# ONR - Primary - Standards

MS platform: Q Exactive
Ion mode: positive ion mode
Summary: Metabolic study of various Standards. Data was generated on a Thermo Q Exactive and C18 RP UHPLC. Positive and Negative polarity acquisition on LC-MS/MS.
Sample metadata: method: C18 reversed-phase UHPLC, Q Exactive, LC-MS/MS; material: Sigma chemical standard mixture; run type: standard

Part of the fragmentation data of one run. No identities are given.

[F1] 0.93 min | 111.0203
70.9421,100
88.9525,36
87.0042,12
106.9628,3

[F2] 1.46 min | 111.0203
70.9421,100
88.9524,43
87.0042,12
106.9626,4

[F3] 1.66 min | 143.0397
120.0236,100
84.9598,45
97.0077,23
102.9702,7
78.9973,7
102.0131,7
118.9672,3
60.9869,3
72.9374,3
113.9640,3
120.9809,3
143.0396,2

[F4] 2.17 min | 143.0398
120.0237,100
84.9598,27
97.0077,23
102.0131,7
78.9973,6
102.9703,4
60.9869,3

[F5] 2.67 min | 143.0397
120.0236,100
97.0076,25
84.9598,17
102.0130,8
78.9972,6
79.0181,3
60.9581,3
102.9702,3
143.0399,2

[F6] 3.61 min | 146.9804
123.9644,100
124.0150,45
64.9277,17
122.0193,12
123.0226,10
105.9538,9
97.0076,8
130.0289,5
128.9508,3
146.9801,3
64.9551,3
78.9973,2
119.0850,2

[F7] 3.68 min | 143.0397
120.0236,100
97.0076,25
79.0181,24
84.9598,16
88.0232,11
102.0130,9
78.9973,6
60.9581,5
70.0130,3
60.9869,3
102.9705,3
56.9654,3

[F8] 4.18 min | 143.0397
120.0236,100
79.0181,27
97.0076,23
84.9597,13
88.0232,10
102.0130,8
60.9581,6
78.9972,5
70.0129,5
56.9652,3
60.9870,3
118.9675,2

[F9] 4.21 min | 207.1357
84.9598,100
143.9970,20
125.9863,15
102.9703,14
120.9807,4
149.0595,3
207.1358,3
115.9638,2

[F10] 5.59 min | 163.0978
100.0244,100
113.9637,96
163.0978,92
140.0296,59
131.9744,44
72.9374,42
118.0351,35
139.9825,34
121.9579,32
140.9725,26
82.0140,21
116.9662,21
105.0335,19
90.9478,9

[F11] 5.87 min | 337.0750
337.0727,100
246.8596,7
167.1369,6
89.9742,5

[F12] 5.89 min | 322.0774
299.0616,100
283.0306,15
300.0608,15
281.0490,11
249.0514,4
160.8759,4
313.1258,3
90.1020,3
298.1003,3
160.0304,3
167.1717,3

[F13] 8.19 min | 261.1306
261.1315,100
202.0970,11
247.7235,7
108.9722,6

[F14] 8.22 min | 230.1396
230.1414,100
58.0656,17
148.0870,14
127.0417,7
58.8914,6

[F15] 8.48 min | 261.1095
261.1083,100
128.2881,15
171.3598,15
144.3427,14
195.6040,13
62.4200,13
228.9253,13
114.5545,13
142.3584,13
189.4066,12
64.3129,12
60.7955,11
72.2966,10

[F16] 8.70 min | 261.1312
261.1314,100
58.0657,6
69.0096,3

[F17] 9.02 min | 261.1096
261.1084,100
58.0655,20
56.9315,15
70.0600,14

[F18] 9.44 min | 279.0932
279.0926,100
219.0562,12
223.2690,5

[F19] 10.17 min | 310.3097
310.3089,100
246.9773,34
160.9651,16
142.9547,7
264.9872,6
223.9633,4
143.0414,4
167.0248,4
219.2304,3
68.0121,3

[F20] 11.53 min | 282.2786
282.2782,100
58.9455,2
